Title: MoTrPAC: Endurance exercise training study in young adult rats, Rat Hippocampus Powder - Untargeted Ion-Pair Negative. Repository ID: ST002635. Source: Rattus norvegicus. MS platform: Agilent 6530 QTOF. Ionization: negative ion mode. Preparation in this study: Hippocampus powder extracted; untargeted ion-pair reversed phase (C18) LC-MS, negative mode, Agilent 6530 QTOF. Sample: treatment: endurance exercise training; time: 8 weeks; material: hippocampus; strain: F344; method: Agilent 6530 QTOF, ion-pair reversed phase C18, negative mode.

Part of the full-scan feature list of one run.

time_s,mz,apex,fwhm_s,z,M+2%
571,957.120,1.5e3,6,-,-
571,688.058,1.4e3,5,-,-
571,905.134,1.4e3,8,-,-
571,998.100,1.4e3,6,1,-
571,907.071,1.3e3,4,-,-
571,710.045,1.2e3,6,-,-
571,935.141,1.1e3,4,-,-
571,929.051,1.1e3,5,-,-
571,507.140,1.1e3,7,-,-
571,1134.180,1.0e3,5,-,-
571,831.072,1.0e3,7,-,-
572,1177.156,2.3e3,5,1,19
572,653.078,2.1e3,5,-,-
572,1026.100,1.8e3,5,-,-
572,505.061,1.7e3,6,-,-
572,273.966,1.5e3,9,-,-
572,88.041,1.3e3,10,-,-
572,1020.089,1.2e3,4,-,-
572,645.095,1.1e3,7,-,-
572,983.121,9.5e2,7,-,-
573,415.035,3.7e3,7,1,-
573,456.048,3.5e3,7,-,-
573,435.119,2.2e3,6,-,-
573,708.106,1.6e3,8,1,-
573,130.051,1.3e3,13,-,-
574,675.061,2.1e3,5,-,-
574,610.057,1.9e3,6,-,-
574,633.126,1.8e3,11,1,-
574,612.144,1.6e3,8,-,-
574,478.030,1.5e3,5,-,-
575,397.088,1.7e3,6,-,-
575,200.057,1.6e3,4,-,-
575,415.095,1.3e3,6,-,-
575,697.042,1.1e3,4,-,-
576,1169.126,1.5e3,5,1,-
576,404.151,1.2e3,6,-,-
576,974.106,1.1e3,8,-,-
577,755.094,3.5e3,6,1,-
577,392.114,3.2e3,6,-,-
577,777.077,3.1e3,5,-,-
577,1147.144,1.4e3,5,-,-
577,659.113,1.4e3,5,-,-
577,906.126,1.0e3,12,-,-
577,1177.066,1.0e3,6,-,-
577,927.111,1.0e3,5,-,-
578,1161.097,4.5e3,5,1,20
578,382.101,3.8e3,6,-,-
578,1183.082,2.2e3,3,-,-
578,146.966,1.9e3,10,-,-
578,662.049,1.6e3,5,-,-
578,1106.075,1.5e3,6,1,-
578,497.102,1.5e3,8,-,-
578,1191.104,1.3e3,6,1,-
578,900.036,1.1e3,5,-,-
578,963.150,9.8e2,5,-,-
578,928.108,9.6e2,6,-,-
579,834.088,3.7e3,5,1,-
579,788.068,3.6e3,5,1,37
579,856.071,2.5e3,7,-,-
579,682.127,2.4e3,15,1,-
579,1084.090,2.2e3,4,1,-
579,810.050,2.1e3,5,-,-
579,547.004,1.5e3,4,-,-
579,709.034,1.4e3,5,1,-
579,832.032,1.4e3,3,-,-
579,878.049,1.3e3,6,-,-
579,941.094,1.1e3,6,-,-
579,574.060,9.3e2,11,-,-
580,1045.053,3.8e3,5,1,-
580,1108.093,3.5e3,6,1,-
580,207.015,3.3e3,7,-,-
580,718.042,3.2e3,6,-,-
580,1130.072,2.8e3,10,-,-
580,1067.036,1.9e3,5,1,-
580,740.024,1.9e3,6,-,-
580,917.124,1.2e3,7,-,-
580,1152.057,1.1e3,6,-,-
580,939.110,9.7e2,5,-,-
580,762.005,9.5e2,5,-,-
581,968.044,2.5e3,5,1,23
581,801.078,2.3e3,5,-,-
581,138.971,2.2e3,4,-,-
581,672.020,2.0e3,5,-,-
581,135.030,1.8e3,7,-,-
581,694.001,1.5e3,8,-,-
581,990.024,1.5e3,6,-,-
581,325.071,9.7e2,4,-,-
582,526.996,2.3e3,8,-,-
582,678.096,2.1e3,9,-,-
582,823.060,1.5e3,4,1,-
582,963.070,1.1e3,6,-,-
582,845.040,1.1e3,7,-,-
582,1054.165,9.4e2,5,-,-
583,464.000,3.2e3,6,-,-
583,889.983,2.2e3,6,-,-
583,678.097,2.2e3,7,-,-
583,950.992,1.6e3,6,-,-
583,806.998,1.2e3,5,-,-
583,540.988,9.5e2,5,-,-
584,504.077,3.9e3,3,-,-
584,59.015,1.6e3,11,-,-
584,628.011,1.4e3,5,-,-
584,548.976,1.2e3,8,-,-
584,191.020,1.1e3,13,-,-
585,137.037,1.5e3,5,-,-
585,184.986,1.1e3,4,-,-
585,1004.986,9.6e2,5,-,-
586,1185.090,4.6e3,5,1,-
586,61.989,4.5e3,5,-,-
586,561.966,1.6e3,5,-,-
586,282.953,1.5e3,6,-,-
586,928.059,1.4e3,5,-,-
586,369.276,1.3e3,8,-,-
586,1168.056,9.7e2,4,-,-
587,764.051,4.5e3,5,1,-
587,306.076,2.4e3,6,-,-
587,827.046,2.2e3,6,-,-
587,539.984,1.7e3,5,-,-
587,529.121,1.1e3,5,-,-
587,708.142,1.0e3,6,-,-
588,959.984,3.3e3,5,-,-
588,938.002,1.9e3,4,-,-
588,709.113,1.1e3,5,-,-
588,1079.928,9.8e2,4,-,-
589,96.961,3.9e3,6,-,-
589,1107.139,3.5e3,5,-,-
589,882.032,3.4e3,4,-,-
589,904.014,3.0e3,4,-,-
589,1180.032,1.4e3,5,1,-
589,1068.114,1.3e3,4,1,-
590,1146.044,3.0e3,4,-,-
590,806.047,2.9e3,5,-,-
590,1104.045,2.6e3,7,-,-
590,768.101,1.4e3,5,-,-
591,798.933,3.7e3,4,-,-
591,1042.056,2.0e3,6,1,-
591,1102.078,1.9e3,5,-,-
591,1169.093,1.3e3,7,-,-
591,847.135,1.1e3,4,-,-
591,514.040,9.5e2,4,-,-
592,722.949,3.5e3,6,-,-
592,782.016,2.9e3,11,1,-
592,641.204,2.4e3,6,-,-
592,436.956,2.2e3,5,-,-
592,1084.927,1.6e3,4,-,-
592,885.968,1.5e3,5,-,-
592,1135.107,1.4e3,5,-,-
592,1002.098,1.1e3,7,-,-
593,720.011,4.1e3,7,-,-
593,685.005,2.6e3,5,-,-
593,1171.959,1.5e3,9,1,-
593,1056.931,1.4e3,6,-,-
593,1046.986,1.4e3,6,-,-
593,542.067,9.9e2,7,-,-
594,781.037,3.9e3,7,-,-
594,523.989,2.5e3,8,-,-
594,1143.971,2.1e3,8,-,-
594,1147.041,1.5e3,10,-,-
594,345.011,1.4e3,4,-,-
594,1169.022,1.2e3,7,-,-
594,449.007,1.1e3,8,-,-
594,934.054,1.0e3,10,-,-
594,1161.935,9.7e2,5,-,-
595,772.038,3.2e3,6,-,-
595,868.070,2.6e3,7,-,-
595,912.075,2.5e3,7,1,-
595,485.102,1.7e3,14,-,-
595,905.963,1.5e3,5,-,-
595,803.973,1.4e3,8,-,-
595,739.004,1.3e3,8,-,-
595,1134.014,1.2e3,8,-,-
595,826.039,1.2e3,8,-,-
595,1158.923,1.1e3,5,-,-
595,1034.123,9.6e2,7,-,-
596,999.108,3.9e3,6,1,-
596,1158.005,3.7e3,5,1,-
596,1136.024,2.4e3,6,-,-
596,1070.973,2.2e3,6,-,-
596,807.046,2.1e3,10,-,-
596,441.042,2.1e3,6,-,-
596,681.073,1.7e3,8,1,-
596,1021.083,1.1e3,8,-,-
597,369.000,2.3e3,7,-,-
597,730.977,1.8e3,6,-,-
597,869.047,1.8e3,10,-,-
597,893.899,1.4e3,5,-,-
597,1179.991,1.1e3,5,-,-
597,773.083,1.1e3,8,-,-
597,831.963,9.4e2,23,-,-
598,1109.985,4.3e3,4,-,-
598,1175.038,4.1e3,5,1,20
598,693.000,4.0e3,5,-,-
598,1197.018,3.2e3,4,1,-
598,1022.952,2.5e3,5,-,-
598,1120.029,2.4e3,5,1,-
598,818.011,2.3e3,6,-,-
598,530.008,2.1e3,7,-,-
598,682.958,2.1e3,5,-,-
598,1131.968,2.0e3,4,-,-
598,1142.010,1.9e3,5,1,-
598,532.981,1.6e3,16,-,-
598,690.987,1.3e3,5,-,-
598,891.894,1.2e3,8,-,-
598,980.931,1.2e3,8,-,-
598,642.964,1.2e3,4,-,-
598,697.182,1.2e3,4,-,-
598,887.900,1.1e3,5,-,-
598,891.015,1.0e3,18,1,-
598,612.010,1.0e3,14,-,-
598,986.102,9.4e2,4,-,-
599,769.989,3.5e3,6,1,-
599,918.996,1.8e3,5,-,-
599,802.016,1.7e3,6,-,-
599,673.969,1.2e3,8,-,-
599,674.987,1.0e3,5,-,-
599,655.999,1.0e3,6,-,-
599,1102.016,9.8e2,3,-,-
600,518.086,2.0e3,5,-,-
600,683.215,1.3e3,7,1,-
600,670.961,1.2e3,10,-,-
600,513.006,1.1e3,5,-,-
600,695.949,9.8e2,8,-,-
601,405.029,3.5e3,5,-,-
601,558.064,1.1e3,9,-,-
601,663.015,1.0e3,3,-,-
602,594.005,1.1e3,5,-,-
602,320.980,1.0e3,6,-,-
602,111.008,9.4e2,6,-,-
603,674.083,1.8e3,9,1,-
604,662.157,2.6e3,7,1,-
604,604.107,1.8e3,6,1,-
605,720.143,2.6e3,5,-,-
606,803.837,1.6e3,8,-,-
606,916.212,1.5e3,5,1,-
607,611.145,3.3e3,13,-,-
608,130.944,9.8e2,14,-,-
611,766.019,2.8e3,8,-,-
611,766.109,1.4e3,8,1,-
611,744.930,1.2e3,7,-,-
611,788.089,1.0e3,7,-,-
612,404.132,2.8e3,7,-,-
612,722.949,2.5e3,6,-,-
612,338.989,2.1e3,7,-,-
612,744.127,1.8e3,6,-,-
612,1040.963,1.8e3,5,1,-
612,1062.944,1.6e3,6,-,-
612,867.966,1.6e3,7,-,-
612,572.203,1.4e3,7,-,-
612,1018.980,1.2e3,4,-,-
612,390.117,1.2e3,6,-,-
612,1084.927,1.2e3,5,-,-
612,845.984,1.1e3,9,-,-
612,426.113,1.1e3,10,-,-
612,912.199,9.7e2,4,-,-
613,889.949,1.3e3,7,-,-
614,346.056,1.0e3,21,-,-
614,612.148,1.0e3,13,-,-
615,726.171,1.8e3,5,-,-
615,762.170,1.4e3,8,1,-
616,217.066,3.2e3,4,-,-
616,435.138,1.9e3,4,-,-
616,457.120,1.1e3,6,-,-
617,444.070,1.7e3,6,-,-
617,527.970,1.6e3,14,-,-
617,784.066,1.1e3,5,-,-
619,909.379,2.8e3,6,1,26
621,734.160,1.2e3,8,-,-
621,890.288,1.2e3,6,1,-
621,870.035,1.1e3,7,-,-
622,683.167,2.9e3,6,1,-
622,752.095,2.8e3,7,-,-
622,774.075,1.8e3,5,-,-
622,495.022,1.2e3,6,-,-
622,659.105,1.0e3,6,-,-
622,1065.144,9.7e2,8,-,-
623,963.195,2.9e3,5,-,-
623,991.134,2.6e3,6,1,-
623,637.123,2.5e3,5,-,-
623,1043.158,2.3e3,6,1,-
623,643.078,2.1e3,6,-,-
623,689.089,2.1e3,5,-,-
623,985.173,1.3e3,5,-,-
623,432.025,1.2e3,6,-,-
623,1059.155,1.0e3,5,-,-
624,832.062,4.6e3,7,1,13
624,289.068,4.4e3,5,-,-
624,1078.169,4.3e3,6,1,13
624,941.213,4.3e3,5,1,-
624,388.062,3.9e3,6,-,-
624,1056.185,3.8e3,6,1,-
624,667.107,3.7e3,6,1,-
624,949.212,3.7e3,5,1,-
624,347.048,3.7e3,7,-,-
624,410.043,3.3e3,6,-,-
624,933.247,3.2e3,5,1,-
624,749.115,3.2e3,5,-,-
624,1075.185,3.2e3,6,1,-
624,650.147,2.8e3,8,-,-
624,727.131,2.8e3,5,-,-
624,128.036,2.5e3,5,-,-
624,1188.442,2.3e3,5,1,22
624,976.218,1.9e3,5,-,-
624,1097.162,1.9e3,4,-,-
624,1166.459,1.6e3,5,1,-
624,1100.149,1.5e3,8,1,-
624,840.387,1.3e3,5,-,-
624,771.097,1.2e3,6,-,-
624,95.539,1.1e3,4,-,-
624,67.995,1.1e3,7,-,-
624,998.203,1.1e3,6,-,-
624,798.341,1.1e3,4,-,-
624,271.058,1.0e3,4,-,-
624,1072.179,1.0e3,7,-,-
624,1053.201,9.8e2,5,-,-
624,69.910,9.5e2,8,-,-
625,96.010,3.6e3,5,-,-
625,1158.133,3.4e3,5,1,-
625,68.244,3.4e3,6,-,-
625,68.328,3.1e3,7,-,-
625,730.112,3.1e3,7,1,-
625,848.055,2.9e3,7,1,-
625,68.079,2.8e3,7,-,-
625,1015.162,2.8e3,5,1,-
625,146.046,2.6e3,6,-,-
625,1174.127,2.3e3,7,1,-
625,1180.114,2.1e3,6,1,-
625,68.411,1.9e3,6,-,-
625,95.254,1.7e3,6,-,-
625,95.446,1.4e3,6,-,-
625,95.350,1.4e3,5,-,-
625,95.158,1.3e3,5,-,-
625,663.096,1.1e3,4,-,-
625,1196.115,9.8e2,11,1,-
626,403.009,3.9e3,10,1,-
626,68.162,3.3e3,7,-,-
626,69.994,1.5e3,10,-,-
626,823.153,1.4e3,5,1,-
626,854.042,1.4e3,10,-,-
626,820.320,9.9e2,5,-,-
626,97.355,9.9e2,4,-,-
627,1013.176,2.3e3,7,1,-
627,70.078,1.1e3,7,-,-
628,1136.191,3.1e3,4,-,-
628,1035.160,1.2e3,7,-,-
630,709.089,2.7e3,7,1,-
630,237.008,2.3e3,5,-,-
630,587.097,1.9e3,6,-,-
631,695.281,2.4e3,6,1,-
631,693.189,2.0e3,4,-,-
631,1194.142,1.5e3,5,1,-
631,1172.163,1.1e3,5,-,-
631,671.207,1.0e3,4,-,-
632,830.190,3.6e3,5,1,20
632,1013.057,2.3e3,6,-,-
632,1035.039,2.2e3,4,-,-
632,191.020,1.6e3,9,-,-
632,912.085,1.1e3,5,-,-
632,653.233,1.1e3,7,-,-
632,985.064,1.0e3,5,-,-
633,795.262,4.4e3,5,1,-
633,798.235,3.9e3,4,1,-
633,509.140,3.7e3,7,1,-
633,569.027,3.3e3,7,1,-
633,61.990,3.2e3,12,-,-
633,1081.381,3.0e3,4,1,-
633,515.091,2.5e3,6,-,-
633,937.150,2.5e3,5,1,-
633,874.156,2.0e3,6,1,37
633,506.027,1.7e3,6,-,-
633,877.261,1.2e3,4,-,-
633,1007.045,1.2e3,7,-,-
633,959.130,9.7e2,5,-,-
634,591.143,1.7e3,7,-,-
634,512.115,1.5e3,5,-,-
634,738.981,1.5e3,8,-,-
634,1022.130,1.2e3,7,-,-
634,883.216,1.1e3,4,-,-
634,1044.108,1.1e3,6,1,-
635,654.005,2.4e3,7,-,-
635,600.066,1.5e3,5,-,-
635,1056.987,1.2e3,7,-,-
636,1108.045,1.3e3,6,-,-
637,962.900,1.1e3,6,-,-
638,622.991,4.4e3,6,1,-
638,707.969,3.1e3,6,-,-
638,685.986,2.3e3,5,-,-
638,792.947,1.8e3,6,-,-
638,877.925,1.6e3,5,-,-
638,645.011,1.2e3,8,-,-
639,665.155,3.2e3,7,1,20
639,793.099,2.0e3,7,1,-
639,847.138,2.0e3,5,1,-
639,771.117,1.9e3,8,-,-
639,878.079,1.3e3,6,-,-
639,963.059,1.3e3,5,-,-
639,984.996,1.2e3,85,-,-
640,790.127,1.1e3,7,-,-
641,533.173,1.4e3,6,-,-
642,521.984,3.4e3,14,-,-
642,828.115,2.1e3,6,1,-
